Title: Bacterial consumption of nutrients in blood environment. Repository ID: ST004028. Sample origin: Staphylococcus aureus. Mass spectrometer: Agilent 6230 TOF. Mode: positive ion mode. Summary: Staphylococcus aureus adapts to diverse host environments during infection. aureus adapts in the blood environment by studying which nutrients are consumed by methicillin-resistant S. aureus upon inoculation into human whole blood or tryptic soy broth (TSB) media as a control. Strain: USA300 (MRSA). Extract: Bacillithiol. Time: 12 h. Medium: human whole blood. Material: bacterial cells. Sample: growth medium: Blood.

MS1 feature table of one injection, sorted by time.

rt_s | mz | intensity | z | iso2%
167 | 1001.123 | 9.0e3 | - | -
167 | 298.059 | 8.6e3 | - | -
167 | 878.123 | 8.1e3 | - | -
167 | 753.095 | 8.1e3 | - | -
168 | 438.382 | 3.2e4 | 1 | -
168 | 398.038 | 2.5e4 | - | -
168 | 495.076 | 1.6e4 | - | -
168 | 189.035 | 1.3e4 | - | -
168 | 414.033 | 8.7e3 | - | -
168 | 539.027 | 8.3e3 | - | -
169 | 143.050 | 1.2e4 | - | -
169 | 136.115 | 8.9e3 | - | -
170 | 148.005 | 2.3e4 | - | -
170 | 163.979 | 1.4e4 | - | -
170 | 273.025 | 1.2e4 | - | -
170 | 371.001 | 8.1e3 | - | -
171 | 458.379 | 1.2e4 | - | -
172 | 370.061 | 4.8e4 | - | -
172 | 454.303 | 1.8e4 | - | -
172 | 388.071 | 1.0e4 | - | -
172 | 746.567 | 8.2e3 | - | -
172 | 658.061 | 7.9e3 | - | -
173 | 142.099 | 1.4e4 | - | -
173 | 460.326 | 9.2e3 | - | -
174 | 392.043 | 1.4e4 | - | -
174 | 195.120 | 1.3e4 | - | -
174 | 340.347 | 1.2e4 | - | -
174 | 408.359 | 1.1e4 | - | -
174 | 438.302 | 9.3e3 | - | -
175 | 565.574 | 2.1e4 | - | -
175 | 344.234 | 1.9e4 | - | -
175 | 336.323 | 1.5e4 | - | -
175 | 460.318 | 8.8e3 | - | -
175 | 293.181 | 8.7e3 | - | -
175 | 298.116 | 8.3e3 | - | -
176 | 537.539 | 5.2e4 | - | -
176 | 130.089 | 2.9e4 | - | -
176 | 145.030 | 2.2e4 | - | -
176 | 349.181 | 2.1e4 | - | -
176 | 213.128 | 1.9e4 | - | -
176 | 166.104 | 8.5e3 | - | -
177 | 588.478 | 3.3e4 | - | -
177 | 173.023 | 1.7e4 | - | -
177 | 385.349 | 1.5e4 | - | -
177 | 370.357 | 1.4e4 | - | -
177 | 229.125 | 1.4e4 | - | -
177 | 190.094 | 1.1e4 | - | -
177 | 459.322 | 9.8e3 | - | -
178 | 384.351 | 4.5e4 | - | -
178 | 263.059 | 2.1e4 | - | -
178 | 159.110 | 9.8e3 | - | -
178 | 566.576 | 9.0e3 | - | -
179 | 482.407 | 2.6e4 | - | -
179 | 538.345 | 2.4e4 | - | -
179 | 365.163 | 2.2e4 | - | -
179 | 589.472 | 1.4e4 | - | -
179 | 400.135 | 1.1e4 | - | -
179 | 714.146 | 9.4e3 | - | -
180 | 224.116 | 4.8e4 | - | -
180 | 277.094 | 3.8e4 | - | -
180 | 502.298 | 2.4e4 | - | -
180 | 450.392 | 1.4e4 | - | -
180 | 381.091 | 1.2e4 | - | -
180 | 272.142 | 1.0e4 | - | -
180 | 503.322 | 7.9e3 | - | -
181 | 399.127 | 4.2e4 | - | -
181 | 74.060 | 4.0e4 | - | -
181 | 173.075 | 1.9e4 | - | -
181 | 711.096 | 1.7e4 | - | -
181 | 581.352 | 1.4e4 | - | -
181 | 380.253 | 1.1e4 | - | -
181 | 785.507 | 1.1e4 | 1 | -
181 | 283.023 | 9.4e3 | - | -
181 | 587.162 | 9.4e3 | - | -
181 | 660.313 | 8.7e3 | - | -
182 | 181.102 | 3.0e4 | - | -
182 | 349.130 | 2.5e4 | - | -
182 | 718.352 | 1.2e4 | - | -
183 | 480.313 | 2.3e4 | 1 | -
184 | 145.022 | 1.9e4 | - | -
184 | 216.100 | 1.4e4 | - | -
184 | 229.129 | 1.1e4 | - | -
184 | 226.124 | 9.1e3 | - | -
185 | 792.605 | 2.7e4 | 1 | -
185 | 259.220 | 2.6e4 | - | -
185 | 207.118 | 1.3e4 | - | -
185 | 479.303 | 9.7e3 | - | -
185 | 280.161 | 9.0e3 | - | -
186 | 518.351 | 1.0e4 | - | -
188 | 478.299 | 2.9e4 | 1 | -
188 | 402.975 | 1.0e4 | - | -
188 | 543.051 | 9.7e3 | - | -
188 | 525.276 | 8.5e3 | - | -
189 | 505.076 | 2.0e4 | - | -
189 | 305.158 | 1.9e4 | - | -
189 | 813.548 | 1.5e4 | - | -
190 | 190.099 | 1.2e4 | - | -
190 | 115.088 | 1.2e4 | - | -
190 | 434.323 | 1.1e4 | - | -
190 | 273.168 | 9.7e3 | - | -
190 | 308.084 | 9.0e3 | - | -
190 | 507.089 | 8.0e3 | - | -
191 | 454.299 | 2.6e4 | 1 | -
191 | 833.394 | 1.2e4 | - | -
191 | 744.342 | 1.0e4 | - | -
191 | 1128.494 | 8.8e3 | - | -
191 | 151.109 | 8.2e3 | - | -
192 | 538.542 | 2.1e4 | - | -
193 | 293.089 | 3.3e4 | - | -
193 | 147.027 | 1.2e4 | - | -
193 | 295.212 | 9.5e3 | - | -
193 | 148.025 | 8.2e3 | - | -
194 | 425.355 | 1.3e4 | - | -
194 | 771.152 | 1.2e4 | - | -
195 | 812.545 | 2.7e4 | - | -
195 | 609.091 | 1.9e4 | - | -
195 | 527.058 | 1.8e4 | - | -
195 | 128.107 | 1.5e4 | - | -
195 | 243.124 | 1.4e4 | - | -
195 | 308.086 | 1.0e4 | - | -
195 | 341.109 | 9.6e3 | - | -
195 | 459.323 | 9.3e3 | - | -
196 | 178.057 | 3.9e4 | - | -
196 | 312.137 | 8.3e3 | - | -
197 | 489.082 | 3.2e4 | - | -
197 | 286.074 | 2.5e4 | - | -
197 | 388.260 | 1.6e4 | - | -
197 | 393.216 | 1.2e4 | - | -
197 | 253.103 | 9.5e3 | - | -
197 | 339.209 | 8.6e3 | - | -
198 | 305.168 | 1.9e4 | - | -
199 | 369.253 | 9.7e3 | - | -
199 | 304.092 | 9.2e3 | - | -
200 | 365.115 | 5.3e4 | 1 | -
200 | 380.257 | 1.6e4 | - | -
200 | 305.105 | 1.3e4 | - | -
200 | 319.242 | 9.4e3 | - | -
200 | 308.080 | 8.5e3 | - | -
200 | 193.155 | 8.4e3 | - | -
201 | 370.349 | 1.2e4 | - | -
201 | 587.162 | 1.1e4 | - | -
201 | 273.171 | 1.1e4 | - | -
201 | 237.092 | 9.5e3 | - | -
201 | 267.029 | 9.5e3 | - | -
201 | 587.277 | 8.8e3 | - | -
201 | 437.254 | 8.3e3 | - | -
202 | 485.267 | 1.6e4 | - | -
202 | 768.160 | 1.6e4 | - | -
202 | 381.091 | 1.0e4 | - | -
202 | 296.147 | 7.9e3 | - | -
203 | 207.115 | 3.5e4 | - | -
203 | 244.195 | 1.2e4 | - | -
203 | 291.092 | 1.2e4 | - | -
203 | 255.156 | 1.0e4 | - | -
204 | 450.410 | 1.2e4 | - | -
204 | 539.348 | 9.3e3 | - | -
205 | 434.312 | 9.8e3 | - | -
205 | 549.036 | 8.3e3 | - | -
206 | 538.389 | 1.6e4 | - | -
206 | 525.276 | 9.1e3 | - | -
206 | 458.374 | 8.9e3 | - | -
207 | 769.155 | 3.6e4 | - | -
207 | 538.363 | 2.2e4 | - | -
207 | 540.325 | 1.5e4 | - | -
207 | 425.348 | 1.2e4 | - | -
207 | 215.125 | 9.1e3 | - | -
208 | 736.544 | 4.2e4 | 1 | 18
208 | 259.109 | 4.1e4 | - | -
209 | 305.157 | 2.1e4 | - | -
209 | 279.214 | 1.6e4 | - | -
209 | 223.149 | 1.1e4 | - | -
209 | 151.108 | 8.7e3 | - | -
209 | 533.046 | 8.1e3 | - | -
210 | 476.331 | 1.3e4 | - | -
210 | 578.392 | 9.3e3 | - | -
210 | 361.151 | 9.3e3 | - | -
210 | 157.135 | 9.0e3 | - | -
210 | 539.356 | 8.8e3 | - | -
210 | 474.351 | 8.0e3 | - | -
210 | 713.096 | 1.6e4 | - | -
210 | 520.435 | 8.1e3 | - | -
211 | 245.093 | 4.5e4 | - | -
211 | 251.076 | 1.5e4 | - | -
211 | 280.167 | 9.0e3 | - | -
211 | 295.205 | 8.7e3 | - | -
212 | 611.630 | 1.2e4 | - | -
212 | 308.090 | 9.8e3 | - | -
212 | 291.096 | 8.8e3 | - | -
213 | 533.401 | 2.1e4 | - | -
213 | 166.102 | 8.9e3 | - | -
213 | 406.387 | 7.9e3 | - | -
214 | 422.231 | 2.8e4 | - | -
214 | 487.364 | 2.6e4 | - | -
214 | 483.282 | 1.7e4 | - | -
214 | 342.336 | 1.2e4 | - | -
214 | 395.360 | 1.2e4 | - | -
215 | 610.627 | 2.7e4 | - | -
215 | 457.437 | 1.3e4 | - | -
215 | 666.689 | 1.1e4 | - | -
215 | 246.120 | 1.0e4 | - | -
215 | 517.370 | 1.0e4 | - | -
215 | 202.099 | 8.6e3 | - | -
216 | 440.243 | 3.0e4 | - | -
216 | 319.231 | 1.1e4 | - | -
216 | 638.658 | 1.1e4 | - | -
217 | 426.215 | 3.1e4 | 1 | 22
217 | 585.273 | 1.3e4 | - | -
217 | 370.344 | 1.2e4 | - | -
217 | 794.323 | 7.9e3 | - | -
218 | 328.288 | 1.9e4 | - | -
218 | 222.106 | 1.4e4 | - | -
218 | 258.113 | 1.3e4 | - | -
219 | 385.160 | 3.5e4 | 1 | -
219 | 770.157 | 1.5e4 | - | -
219 | 413.313 | 1.3e4 | - | -
219 | 432.287 | 1.2e4 | - | -
219 | 501.377 | 9.8e3 | - | -
219 | 789.276 | 9.3e3 | - | -
219 | 369.246 | 8.9e3 | - | -
219 | 423.118 | 8.9e3 | - | -
220 | 443.340 | 5.0e4 | - | -
220 | 408.150 | 1.2e4 | - | -
220 | 472.342 | 1.1e4 | - | -
220 | 372.304 | 8.6e3 | - | -
220 | 144.119 | 7.9e3 | - | -
221 | 305.167 | 1.9e4 | - | -
221 | 826.219 | 1.6e4 | 1 | -
221 | 437.249 | 1.1e4 | - | -
221 | 458.373 | 1.1e4 | - | -
221 | 319.236 | 9.5e3 | - | -
221 | 542.223 | 8.2e3 | - | -
222 | 484.261 | 5.1e4 | - | -
222 | 824.224 | 2.0e4 | - | -
222 | 273.168 | 1.5e4 | - | -
222 | 749.297 | 1.2e4 | - | -
222 | 575.418 | 1.2e4 | - | -
222 | 174.144 | 9.3e3 | - | -
223 | 767.157 | 4.1e4 | - | -
223 | 155.054 | 9.1e3 | - | -
223 | 151.103 | 8.8e3 | - | -
223 | 619.440 | 8.7e3 | - | -
224 | 473.349 | 1.5e4 | - | -
224 | 366.158 | 8.9e3 | - | -
224 | 331.212 | 7.9e3 | - | -
225 | 394.250 | 1.4e4 | - | -
225 | 881.357 | 1.4e4 | - | -
225 | 668.368 | 1.2e4 | - | -
225 | 964.468 | 9.9e3 | - | -
225 | 441.254 | 9.4e3 | - | -
225 | 423.232 | 9.4e3 | - | -
225 | 496.421 | 9.3e3 | - | -
225 | 430.323 | 8.2e3 | - | -
226 | 444.343 | 1.5e4 | - | -
226 | 481.272 | 8.7e3 | - | -
227 | 223.150 | 1.7e4 | - | -
227 | 150.063 | 1.0e4 | - | -
227 | 149.118 | 9.5e3 | - | -
228 | 133.089 | 4.7e4 | - | -
228 | 593.093 | 4.7e4 | 1 | -
228 | 133.128 | 2.4e4 | - | -
228 | 57.069 | 1.4e4 | - | -
228 | 408.356 | 1.2e4 | - | -
229 | 512.419 | 1.1e4 | - | -
229 | 528.414 | 8.8e3 | - | -
230 | 305.165 | 2.0e4 | - | -
230 | 380.341 | 1.6e4 | - | -
230 | 541.242 | 1.2e4 | - | -
230 | 169.090 | 8.1e3 | - | -
230 | 154.087 | 7.9e3 | - | -
231 | 96.044 | 4.3e4 | - | -
231 | 387.005 | 2.0e4 | - | -
231 | 137.055 | 1.4e4 | - | -
231 | 341.264 | 8.9e3 | - | -
232 | 615.077 | 3.0e4 | - | -
232 | 429.327 | 2.3e4 | - | -
232 | 374.254 | 2.1e4 | 1 | -
232 | 631.067 | 1.7e4 | - | -
232 | 283.053 | 1.5e4 | - | -
232 | 406.333 | 1.4e4 | - | -
232 | 165.116 | 1.2e4 | - | -
232 | 452.387 | 1.1e4 | - | -
232 | 637.056 | 1.1e4 | - | -
232 | 540.445 | 8.8e3 | - | -
232 | 197.156 | 8.2e3 | - | -
233 | 267.081 | 4.1e4 | - | -
233 | 449.195 | 2.2e4 | 1 | -
233 | 308.107 | 1.7e4 | - | -
233 | 837.346 | 1.4e4 | - | -
233 | 356.292 | 9.2e3 | - | -
233 | 921.445 | 9.0e3 | - | -
233 | 195.058 | 7.9e3 | - | -
234 | 385.296 | 1.8e4 | - | -
234 | 450.355 | 1.2e4 | - | -
234 | 216.193 | 1.0e4 | - | -
235 | 614.488 | 1.6e4 | - | -
235 | 197.118 | 1.4e4 | - | -
235 | 137.050 | 1.4e4 | - | -
235 | 658.512 | 1.1e4 | - | -
235 | 483.408 | 9.2e3 | - | -
236 | 397.229 | 9.3e3 | - | -
237 | 250.098 | 4.6e4 | - | -
237 | 305.167 | 2.1e4 | - | -
237 | 125.081 | 1.2e4 | - | -
237 | 291.116 | 8.0e3 | - | -
238 | 570.460 | 1.9e4 | 1 | -
238 | 817.704 | 1.1e4 | - | -
238 | 310.207 | 1.1e4 | - | -
239 | 457.352 | 1.6e4 | - | -
239 | 825.570 | 1.4e4 | 1 | -
239 | 365.172 | 1.0e4 | - | -
239 | 366.153 | 8.3e3 | - | -
240 | 732.199 | 1.9e4 | 1 | -
240 | 468.393 | 1.1e4 | - | -
240 | 164.040 | 1.1e4 | - | -
240 | 165.113 | 1.1e4 | - | -
241 | 588.245 | 4.4e4 | 1 | -
241 | 754.181 | 2.3e4 | 1 | -
241 | 488.364 | 1.0e4 | - | -
241 | 830.570 | 8.9e3 | - | -
241 | 600.473 | 7.9e3 | - | -
242 | 789.279 | 2.1e4 | 1 | -
242 | 222.110 | 1.5e4 | - | -
242 | 125.077 | 1.1e4 | - | -
242 | 449.349 | 1.1e4 | - | -
242 | 341.266 | 1.0e4 | - | -
242 | 386.169 | 8.2e3 | - | -
242 | 526.098 | 7.9e3 | - | -
243 | 350.330 | 2.7e4 | - | -
243 | 789.367 | 1.1e4 | - | -
243 | 218.151 | 1.0e4 | - | -
243 | 673.321 | 9.2e3 | - | -
244 | 394.357 | 4.4e4 | - | -
244 | 99.091 | 2.0e4 | - | -
244 | 453.216 | 1.2e4 | - | -
244 | 408.353 | 1.1e4 | - | -
244 | 434.305 | 8.2e3 | - | -
245 | 319.238 | 1.0e4 | - | -
246 | 808.584 | 4.7e4 | 1 | -
246 | 273.173 | 1.4e4 | - | -
246 | 527.160 | 1.4e4 | - | -
246 | 149.122 | 8.8e3 | - | -
246 | 549.236 | 8.5e3 | - | -
247 | 322.195 | 1.2e4 | - | -
247 | 481.272 | 1.1e4 | - | -
248 | 168.124 | 1.9e4 | - | -
248 | 195.124 | 1.4e4 | - | -
248 | 137.050 | 1.2e4 | - | -
248 | 423.238 | 8.2e3 | - | -
249 | 556.443 | 9.5e3 | - | -
249 | 308.101 | 9.2e3 | - | -
249 | 264.184 | 7.8e3 | - | -
250 | 766.564 | 1.5e4 | - | -
250 | 408.346 | 1.1e4 | - | -
250 | 372.303 | 9.2e3 | - | -
251 | 385.300 | 1.8e4 | - | -
252 | 296.143 | 1.2e4 | - | -
252 | 756.555 | 1.2e4 | 1 | -
252 | 525.290 | 8.4e3 | - | -
253 | 719.085 | 2.8e4 | - | -
253 | 138.086 | 1.5e4 | - | -
253 | 241.225 | 1.5e4 | - | -
253 | 169.097 | 9.0e3 | - | -
254 | 57.020 | 4.1e4 | - | -
254 | 295.290 | 1.4e4 | - | -
254 | 423.231 | 8.3e3 | - | -
255 | 620.407 | 1.9e4 | 1 | -
255 | 401.346 | 1.9e4 | - | -
255 | 553.151 | 1.7e4 | 1 | -
255 | 629.297 | 1.1e4 | - | -
255 | 397.228 | 1.1e4 | - | -
255 | 295.210 | 9.4e3 | - | -
255 | 925.398 | 8.6e3 | - | -
256 | 87.055 | 3.5e4 | - | -
256 | 490.999 | 1.9e4 | - | -
256 | 360.982 | 1.2e4 | - | -
256 | 229.144 | 9.8e3 | - | -
256 | 741.068 | 9.6e3 | - | -
257 | 239.228 | 4.7e4 | - | -
257 | 120.098 | 4.3e4 | - | -
257 | 197.122 | 2.2e4 | - | -
257 | 369.262 | 1.3e4 | - | -
257 | 624.353 | 1.1e4 | - | -
257 | 218.159 | 8.7e3 | - | -
258 | 399.310 | 4.9e4 | - | -
258 | 150.042 | 2.2e4 | - | -
258 | 190.071 | 1.2e4 | - | -
258 | 371.277 | 9.4e3 | - | -
258 | 191.062 | 9.3e3 | - | -
259 | 149.050 | 3.2e4 | - | -
259 | 349.183 | 1.7e4 | - | -
259 | 423.243 | 9.0e3 | - | -
259 | 80.991 | 7.9e3 | - | -
260 | 151.091 | 3.9e4 | - | -
260 | 147.095 | 3.0e4 | - | -
261 | 540.213 | 1.3e4 | - | -
261 | 165.109 | 1.1e4 | - | -
261 | 247.132 | 8.9e3 | - | -
261 | 125.070 | 8.6e3 | - | -
261 | 174.086 | 8.2e3 | - | -
261 | 470.373 | 8.0e3 | - | -
